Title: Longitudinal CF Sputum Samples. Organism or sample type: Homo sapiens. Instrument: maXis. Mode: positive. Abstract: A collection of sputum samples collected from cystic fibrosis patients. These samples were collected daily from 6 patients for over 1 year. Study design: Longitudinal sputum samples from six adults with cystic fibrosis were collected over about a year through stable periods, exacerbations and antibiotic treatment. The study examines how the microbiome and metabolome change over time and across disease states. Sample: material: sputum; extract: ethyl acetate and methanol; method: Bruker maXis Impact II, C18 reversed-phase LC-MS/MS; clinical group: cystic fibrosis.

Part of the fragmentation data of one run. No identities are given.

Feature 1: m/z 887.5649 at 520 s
| m/z | rel. int. |
|---|---|
| 119.0930 | 69 |
| 157.0902 | 57 |
| 184.0751 | 525 |
| 185.0789 | 79 |
| 203.1823 | 167 |
| 267.2696 | 134 |
| 283.0178 | 340 |
| 341.3058 | 405 |
| 342.2992 | 65 |
| 395.3152 | 66 |
| 625.5107 | 80 |
| 626.5167 | 77 |
| 627.5308 | 999 |
| 628.5363 | 366 |
| 629.5468 | 510 |
| 630.5482 | 59 |
| 883.7211 | 60 |
| 887.5699 | 64 |

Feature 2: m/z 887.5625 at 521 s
| m/z | rel. int. |
|---|---|
| 136.1254 | 72 |
| 163.1503 | 77 |
| 184.0736 | 701 |
| 267.2650 | 129 |
| 283.0158 | 207 |
| 341.3048 | 620 |
| 361.2669 | 67 |
| 395.3191 | 87 |
| 434.2606 | 66 |
| 625.5081 | 189 |
| 627.5335 | 999 |
| 628.5369 | 570 |
| 629.5468 | 695 |
| 630.5599 | 179 |
| 772.6004 | 92 |
| 883.7234 | 74 |
| 884.7378 | 111 |
| 885.5284 | 109 |

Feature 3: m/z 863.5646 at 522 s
| m/z | rel. int. |
|---|---|
| 147.1126 | 55 |
| 166.1612 | 53 |
| 177.1077 | 57 |
| 184.0744 | 999 |
| 185.0753 | 88 |
| 186.0784 | 60 |
| 265.2467 | 62 |
| 283.0178 | 108 |
| 337.2699 | 57 |
| 601.5165 | 263 |
| 602.5212 | 154 |
| 603.5306 | 672 |
| 604.5371 | 387 |
| 605.5402 | 105 |
| 606.5615 | 55 |
| 676.5306 | 57 |
| 803.4836 | 63 |
| 860.6042 | 64 |

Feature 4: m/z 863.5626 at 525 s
| m/z | rel. int. |
|---|---|
| 107.0907 | 54 |
| 146.9834 | 57 |
| 184.0743 | 999 |
| 185.0750 | 76 |
| 247.2458 | 54 |
| 341.3033 | 46 |
| 601.5233 | 133 |
| 602.5161 | 42 |
| 603.5403 | 386 |
| 604.5363 | 159 |
| 605.5441 | 131 |
| 744.5875 | 49 |
| 803.5981 | 41 |

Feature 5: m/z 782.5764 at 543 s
| m/z | rel. int. |
|---|---|
| 146.9836 | 55 |
| 184.0745 | 999 |
| 337.2728 | 43 |
| 339.2872 | 54 |
| 361.2713 | 53 |
| 389.3043 | 106 |
| 599.4960 | 50 |
| 639.5677 | 53 |
| 723.4957 | 72 |
| 782.5663 | 94 |

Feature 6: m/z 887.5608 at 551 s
| m/z | rel. int. |
|---|---|
| 165.1667 | 57 |
| 184.0749 | 999 |
| 185.0762 | 158 |
| 186.0897 | 54 |
| 201.1674 | 58 |
| 203.2092 | 59 |
| 287.2429 | 50 |
| 339.3001 | 50 |
| 341.3075 | 157 |
| 605.5349 | 48 |
| 627.5384 | 506 |
| 628.5411 | 160 |
| 629.5521 | 235 |
| 630.5594 | 125 |
| 740.5605 | 53 |
| 772.6509 | 51 |
| 884.7419 | 138 |
| 885.6412 | 53 |

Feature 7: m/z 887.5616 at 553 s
| m/z | rel. int. |
|---|---|
| 86.1032 | 73 |
| 183.2105 | 75 |
| 184.0750 | 999 |
| 185.0828 | 100 |
| 187.1479 | 114 |
| 269.2372 | 93 |
| 339.2903 | 80 |
| 341.3067 | 313 |
| 395.3034 | 92 |
| 625.5101 | 109 |
| 627.5345 | 485 |
| 628.5359 | 464 |
| 629.5466 | 279 |
| 629.8162 | 132 |
| 770.5803 | 96 |
| 825.5531 | 76 |
| 883.7206 | 109 |
| 884.7358 | 131 |

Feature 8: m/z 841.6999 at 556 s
| m/z | rel. int. |
|---|---|
| 184.0748 | 999 |
| 185.0777 | 132 |
| 655.5657 | 55 |
| 656.5793 | 59 |
| 783.5349 | 41 |
| 785.5381 | 113 |
| 838.6112 | 46 |
| 839.6294 | 90 |

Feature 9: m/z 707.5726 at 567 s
| m/z | rel. int. |
|---|---|
| 97.1035 | 90 |
| 184.0746 | 999 |
| 185.0756 | 210 |
| 186.0804 | 42 |
| 297.2818 | 52 |
| 314.2763 | 50 |
| 339.2916 | 116 |
| 340.2928 | 219 |
| 341.2950 | 106 |
| 342.3023 | 51 |
| 364.2529 | 45 |
| 563.5372 | 192 |
| 564.5395 | 115 |
| 704.5831 | 45 |

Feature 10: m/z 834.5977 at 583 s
| m/z | rel. int. |
|---|---|
| 184.0750 | 999 |
| 185.0807 | 66 |
| 236.2352 | 132 |
| 264.2673 | 263 |
| 265.2697 | 52 |
| 361.2725 | 94 |
| 362.2755 | 43 |
| 474.4637 | 48 |
| 492.4767 | 362 |
| 493.4770 | 172 |
| 653.5453 | 44 |
| 654.5286 | 42 |
| 776.5947 | 46 |
| 777.5404 | 65 |
| 816.5810 | 83 |
| 831.7081 | 50 |

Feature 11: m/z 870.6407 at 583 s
| m/z | rel. int. |
|---|---|
| 86.1010 | 174 |
| 184.0745 | 999 |
| 185.0482 | 77 |
| 185.0803 | 143 |
| 187.0877 | 72 |
| 191.0467 | 62 |
| 303.2561 | 81 |
| 327.3100 | 76 |
| 413.1294 | 85 |
| 505.3514 | 73 |
| 614.5145 | 68 |
| 641.4638 | 86 |
| 687.4958 | 66 |
| 808.5574 | 60 |
| 811.5661 | 213 |
| 812.5635 | 84 |
| 813.5933 | 134 |
| 870.6344 | 144 |

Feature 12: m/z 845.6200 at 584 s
| m/z | rel. int. |
|---|---|
| 146.9852 | 48 |
| 184.0747 | 999 |
| 185.0786 | 69 |
| 785.5463 | 99 |
| 786.5568 | 40 |
| 789.5753 | 44 |

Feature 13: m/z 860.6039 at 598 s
| m/z | rel. int. |
|---|---|
| 184.0743 | 999 |
| 185.0773 | 177 |
| 186.0840 | 46 |
| 262.2541 | 64 |
| 264.2673 | 69 |
| 361.2676 | 44 |
| 518.4939 | 111 |
| 856.7151 | 61 |
| 857.7175 | 86 |

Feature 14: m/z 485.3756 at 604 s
| m/z | rel. int. |
|---|---|
| 86.1007 | 268 |
| 95.0957 | 123 |
| 97.1023 | 84 |
| 132.1067 | 70 |
| 138.0966 | 89 |
| 140.1090 | 77 |
| 172.0835 | 168 |
| 190.0956 | 64 |
| 200.0755 | 65 |
| 268.2980 | 80 |
| 326.2873 | 999 |
| 327.2920 | 295 |
| 328.3011 | 79 |
| 331.2628 | 83 |
| 336.3637 | 173 |
| 354.2840 | 81 |
| 382.3645 | 169 |
| 485.3775 | 171 |

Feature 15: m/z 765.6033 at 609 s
| m/z | rel. int. |
|---|---|
| 184.0743 | 999 |
| 185.0773 | 170 |
| 186.0770 | 52 |
| 627.5297 | 55 |
| 761.5872 | 342 |
| 762.5921 | 453 |
| 763.5975 | 205 |

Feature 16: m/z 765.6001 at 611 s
| m/z | rel. int. |
|---|---|
| 184.0744 | 999 |
| 185.0781 | 185 |
| 186.0800 | 72 |
| 627.5339 | 55 |
| 761.5862 | 390 |
| 762.5936 | 514 |
| 763.5992 | 224 |

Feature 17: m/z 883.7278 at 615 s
| m/z | rel. int. |
|---|---|
| 146.9838 | 65 |
| 184.0742 | 999 |
| 185.0796 | 158 |
| 269.2275 | 43 |
| 879.7128 | 72 |
| 880.7094 | 106 |
| 881.7166 | 91 |

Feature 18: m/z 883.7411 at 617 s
| m/z | rel. int. |
|---|---|
| 184.0741 | 999 |
| 184.1161 | 81 |
| 185.0773 | 224 |
| 186.0779 | 61 |
| 387.2349 | 43 |
| 579.5373 | 46 |
| 820.6336 | 51 |
| 881.7151 | 49 |

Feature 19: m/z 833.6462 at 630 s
| m/z | rel. int. |
|---|---|
| 146.9838 | 54 |
| 184.0746 | 999 |
| 185.0766 | 219 |
| 361.2719 | 112 |
| 387.2868 | 41 |
| 649.5315 | 49 |
| 650.5804 | 77 |
| 651.5790 | 45 |
| 774.5345 | 47 |
| 774.5875 | 59 |
| 776.5966 | 43 |
| 777.5524 | 40 |
| 830.6942 | 77 |
| 831.7303 | 52 |
| 833.6534 | 112 |

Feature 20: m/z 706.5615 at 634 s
| m/z | rel. int. |
|---|---|
| 124.9994 | 93 |
| 184.0749 | 999 |
| 185.0795 | 85 |
| 186.0759 | 177 |
| 187.1094 | 57 |
| 279.2670 | 106 |
| 308.2882 | 62 |
| 313.2775 | 75 |
| 314.2800 | 97 |
| 337.2906 | 51 |
| 339.2906 | 410 |
| 340.2942 | 362 |
| 341.2968 | 104 |
| 364.2619 | 209 |
| 393.2933 | 79 |
| 438.2959 | 57 |
| 562.5125 | 65 |
| 563.5365 | 77 |

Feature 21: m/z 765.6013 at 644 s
| m/z | rel. int. |
|---|---|
| 184.0739 | 999 |
| 185.0768 | 172 |
| 709.5112 | 140 |
| 761.5864 | 41 |
| 762.5941 | 56 |

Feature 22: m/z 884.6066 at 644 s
| m/z | rel. int. |
|---|---|
| 111.1195 | 63 |
| 184.0742 | 496 |
| 184.1198 | 54 |
| 185.0763 | 89 |
| 363.2863 | 39 |
| 734.5670 | 61 |
| 745.4996 | 50 |
| 842.0032 | 45 |
| 881.6344 | 41 |
| 884.6056 | 999 |

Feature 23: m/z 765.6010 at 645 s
| m/z | rel. int. |
|---|---|
| 184.0748 | 999 |
| 185.0787 | 173 |
| 186.0806 | 67 |
| 709.5134 | 124 |
| 762.5875 | 40 |

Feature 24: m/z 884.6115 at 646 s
| m/z | rel. int. |
|---|---|
| 184.0764 | 290 |
| 185.0790 | 80 |
| 186.0725 | 27 |
| 305.9763 | 40 |
| 307.1683 | 28 |
| 446.2769 | 36 |
| 521.3213 | 40 |
| 844.0238 | 30 |
| 881.7471 | 26 |
| 882.7476 | 48 |
| 884.6044 | 999 |

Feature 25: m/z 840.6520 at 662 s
| m/z | rel. int. |
|---|---|
| 117.0704 | 68 |
| 184.0739 | 999 |
| 320.2083 | 53 |
| 591.3651 | 56 |
| 633.6021 | 53 |
| 653.5341 | 134 |
| 653.6396 | 52 |
| 701.6172 | 52 |
| 777.5930 | 104 |
| 778.5344 | 80 |
| 778.5951 | 74 |
| 784.5311 | 74 |
| 785.5452 | 80 |
| 785.5861 | 92 |
| 794.9570 | 49 |
| 837.6099 | 63 |
| 838.6359 | 158 |
| 840.6451 | 149 |

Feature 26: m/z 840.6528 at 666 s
| m/z | rel. int. |
|---|---|
| 184.0762 | 999 |
| 339.2801 | 67 |
| 354.1942 | 68 |
| 483.2988 | 79 |
| 652.5556 | 62 |
| 653.5540 | 66 |
| 709.5132 | 94 |
| 711.5396 | 82 |
| 751.4978 | 84 |
| 768.5676 | 108 |
| 782.5374 | 80 |
| 783.5376 | 97 |
| 785.5510 | 65 |
| 787.6027 | 77 |
| 836.6066 | 194 |
| 837.6030 | 95 |
| 838.6818 | 139 |
| 839.0356 | 62 |

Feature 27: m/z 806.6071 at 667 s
| m/z | rel. int. |
|---|---|
| 146.9841 | 350 |
| 164.9922 | 53 |
| 184.0742 | 999 |
| 185.0767 | 95 |
| 361.2726 | 66 |
| 467.2502 | 51 |
| 504.3376 | 51 |
| 603.5303 | 82 |
| 604.5454 | 52 |
| 605.5497 | 107 |
| 625.5202 | 351 |
| 626.5142 | 127 |
| 627.5339 | 199 |
| 667.5941 | 49 |
| 749.5087 | 425 |
| 750.4997 | 106 |
| 751.5189 | 190 |
| 803.6748 | 54 |

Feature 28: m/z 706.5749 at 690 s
| m/z | rel. int. |
|---|---|
| 101.0709 | 50 |
| 138.1431 | 44 |
| 146.9818 | 44 |
| 155.0072 | 47 |
| 184.0739 | 999 |
| 185.0831 | 126 |
| 249.2588 | 48 |
| 266.2845 | 69 |
| 267.2897 | 80 |
| 339.2899 | 177 |
| 340.2891 | 136 |
| 523.5129 | 80 |
| 561.5150 | 44 |
| 563.5365 | 117 |
| 564.5419 | 55 |
| 565.5524 | 53 |
| 607.3817 | 55 |
| 706.5775 | 67 |

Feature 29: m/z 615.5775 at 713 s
| m/z | rel. int. |
|---|---|
| 109.1066 | 65 |
| 158.9751 | 87 |
| 160.0043 | 91 |
| 189.1641 | 58 |
| 193.0830 | 61 |
| 226.1783 | 65 |
| 241.1109 | 61 |
| 251.1294 | 94 |
| 253.1006 | 130 |
| 310.3087 | 71 |
| 311.1562 | 64 |
| 344.2641 | 56 |
| 365.2230 | 50 |
| 369.2090 | 78 |
| 548.4967 | 50 |
| 578.3809 | 59 |
| 612.6345 | 76 |
| 615.5740 | 999 |

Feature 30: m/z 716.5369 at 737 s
| m/z | rel. int. |
|---|---|
| 184.0757 | 999 |
| 575.5055 | 100 |
| 577.5165 | 161 |

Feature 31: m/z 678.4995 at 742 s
| m/z | rel. int. |
|---|---|
| 123.0466 | 88 |
| 184.0742 | 999 |
| 185.0746 | 56 |
| 186.0848 | 123 |
| 209.0414 | 78 |
| 279.1530 | 56 |
| 295.1470 | 67 |
| 317.1931 | 65 |
| 372.1959 | 78 |
| 391.3102 | 62 |
| 405.1400 | 64 |
| 495.2671 | 70 |
| 551.3564 | 54 |
| 591.3147 | 67 |
| 675.4627 | 80 |
| 675.5074 | 98 |

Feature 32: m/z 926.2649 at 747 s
| m/z | rel. int. |
|---|---|
| 239.0948 | 164 |
| 297.1255 | 85 |
| 299.0600 | 105 |
| 300.0591 | 113 |
| 355.0733 | 490 |
| 356.0666 | 135 |
| 357.0721 | 135 |
| 359.0360 | 138 |
| 371.1009 | 397 |
| 373.0954 | 177 |
| 429.0891 | 245 |
| 445.1197 | 206 |
| 446.1142 | 85 |
| 446.1507 | 98 |
| 449.1190 | 99 |
| 922.0024 | 999 |
| 923.0038 | 281 |
| 924.0164 | 88 |

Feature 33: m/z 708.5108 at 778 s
| m/z | rel. int. |
|---|---|
| 184.0748 | 308 |
| 439.2004 | 70 |
| 495.2638 | 543 |
| 496.2678 | 216 |
| 551.3282 | 999 |
| 552.3311 | 296 |
| 553.3411 | 104 |
| 607.3905 | 943 |
| 608.3920 | 390 |
| 609.3965 | 100 |
| 663.4526 | 599 |
| 664.4572 | 328 |
| 665.4561 | 100 |
| 708.5165 | 45 |

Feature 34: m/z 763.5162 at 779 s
| m/z | rel. int. |
|---|---|
| 101.0741 | 189 |
| 164.0125 | 47 |
| 184.0742 | 999 |
| 185.0775 | 101 |
| 760.5842 | 103 |
| 761.5938 | 49 |

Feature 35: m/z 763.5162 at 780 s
| m/z | rel. int. |
|---|---|
| 101.0756 | 256 |
| 184.0747 | 999 |
| 185.0794 | 107 |
| 760.5878 | 71 |
| 761.5837 | 81 |

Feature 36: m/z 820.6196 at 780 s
| m/z | rel. int. |
|---|---|
| 146.9824 | 211 |
| 155.0796 | 116 |
| 184.0750 | 999 |
| 195.0002 | 173 |
| 483.2329 | 84 |
| 615.5750 | 196 |
| 639.5705 | 151 |
| 685.4477 | 125 |
| 759.5186 | 263 |
| 760.5223 | 107 |
| 761.5418 | 414 |
| 761.5923 | 151 |
| 762.5461 | 137 |
| 763.5469 | 129 |
| 764.5900 | 101 |
| 818.5363 | 117 |
| 818.6054 | 177 |
| 820.6132 | 511 |

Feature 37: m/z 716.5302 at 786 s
| m/z | rel. int. |
|---|---|
| 184.0748 | 999 |
| 184.1207 | 43 |
| 339.2856 | 49 |
| 575.5079 | 95 |
| 576.5061 | 52 |
| 577.5179 | 334 |
| 578.5311 | 78 |

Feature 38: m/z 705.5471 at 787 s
| m/z | rel. int. |
|---|---|
| 184.0748 | 999 |
| 185.0788 | 91 |
| 266.2839 | 48 |
| 279.2671 | 52 |
| 313.2648 | 47 |
| 337.2776 | 75 |
| 338.2753 | 66 |
| 339.2891 | 471 |
| 340.2906 | 212 |
| 364.2596 | 71 |
| 365.2570 | 52 |
| 495.2599 | 68 |
| 551.3228 | 77 |
| 561.5306 | 71 |
| 563.5413 | 105 |
| 564.5362 | 63 |
| 607.3868 | 104 |
| 663.4523 | 83 |

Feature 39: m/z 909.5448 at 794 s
| m/z | rel. int. |
|---|---|
| 124.0871 | 58 |
| 184.0751 | 968 |
| 283.0183 | 999 |
| 284.0223 | 54 |
| 341.3005 | 87 |
| 627.5244 | 91 |
| 628.5345 | 133 |
| 629.5480 | 124 |
| 630.5465 | 140 |
| 631.5609 | 65 |
| 649.5168 | 162 |
| 650.5258 | 153 |
| 651.5149 | 53 |
| 770.5004 | 92 |
| 906.7295 | 103 |
| 907.5256 | 224 |
| 907.7355 | 72 |
| 909.5384 | 351 |

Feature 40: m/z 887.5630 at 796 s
| m/z | rel. int. |
|---|---|
| 123.1202 | 65 |
| 184.0724 | 623 |
| 283.0180 | 999 |
| 284.0203 | 78 |
| 287.2381 | 104 |
| 341.3016 | 382 |
| 565.3198 | 63 |
| 625.5146 | 193 |
| 626.5370 | 67 |
| 627.5293 | 660 |
| 628.5342 | 376 |
| 629.5490 | 463 |
| 630.5404 | 117 |
| 770.5994 | 74 |
| 818.6133 | 101 |
| 883.7250 | 79 |
| 885.5393 | 135 |
| 885.7603 | 81 |

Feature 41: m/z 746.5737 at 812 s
| m/z | rel. int. |
|---|---|
| 95.0891 | 65 |
| 97.1071 | 56 |
| 120.0795 | 55 |
| 123.1184 | 124 |
| 135.1191 | 74 |
| 136.0782 | 104 |
| 184.0739 | 999 |
| 186.0824 | 55 |
| 239.0966 | 69 |
| 265.2499 | 143 |
| 330.1988 | 70 |
| 361.2727 | 76 |
| 601.5141 | 57 |
| 603.5307 | 256 |
| 603.8115 | 60 |
| 604.5273 | 117 |
| 605.5521 | 795 |
| 606.5525 | 469 |

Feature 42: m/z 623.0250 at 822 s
| m/z | rel. int. |
|---|---|
| 120.0813 | 265 |
| 215.1369 | 205 |
| 248.9122 | 247 |
| 331.9464 | 207 |
| 345.2278 | 198 |
| 354.8087 | 261 |
| 393.9717 | 382 |
| 402.7702 | 261 |
| 415.9749 | 240 |
| 451.8989 | 226 |
| 468.7522 | 205 |
| 471.7981 | 256 |
| 477.9821 | 435 |
| 487.7399 | 261 |
| 511.8932 | 226 |
| 539.9970 | 999 |
| 558.0314 | 303 |
| 623.0228 | 822 |

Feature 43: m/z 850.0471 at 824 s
| m/z | rel. int. |
|---|---|
| 396.4089 | 56 |
| 436.7722 | 57 |
| 448.0976 | 63 |
| 519.2925 | 80 |
| 538.4106 | 64 |
| 571.9398 | 76 |
| 579.2642 | 90 |
| 585.0031 | 57 |
| 594.3047 | 73 |
| 650.6639 | 86 |
| 671.3486 | 86 |
| 676.0202 | 75 |
| 683.3462 | 105 |
| 684.8530 | 68 |
| 793.7396 | 60 |
| 807.9938 | 999 |
| 809.0021 | 354 |
| 850.0419 | 59 |

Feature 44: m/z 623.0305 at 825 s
| m/z | rel. int. |
|---|---|
| 94.0613 | 204 |
| 177.9825 | 152 |
| 208.9589 | 175 |
| 363.9087 | 158 |
| 380.7927 | 169 |
| 385.7706 | 153 |
| 393.9660 | 170 |
| 396.0124 | 152 |
| 418.9760 | 138 |
| 444.7701 | 173 |
| 455.9867 | 302 |
| 462.5545 | 166 |
| 465.2630 | 213 |
| 477.9845 | 273 |
| 527.3176 | 231 |
| 540.0044 | 564 |
| 541.0226 | 337 |
| 623.0363 | 999 |
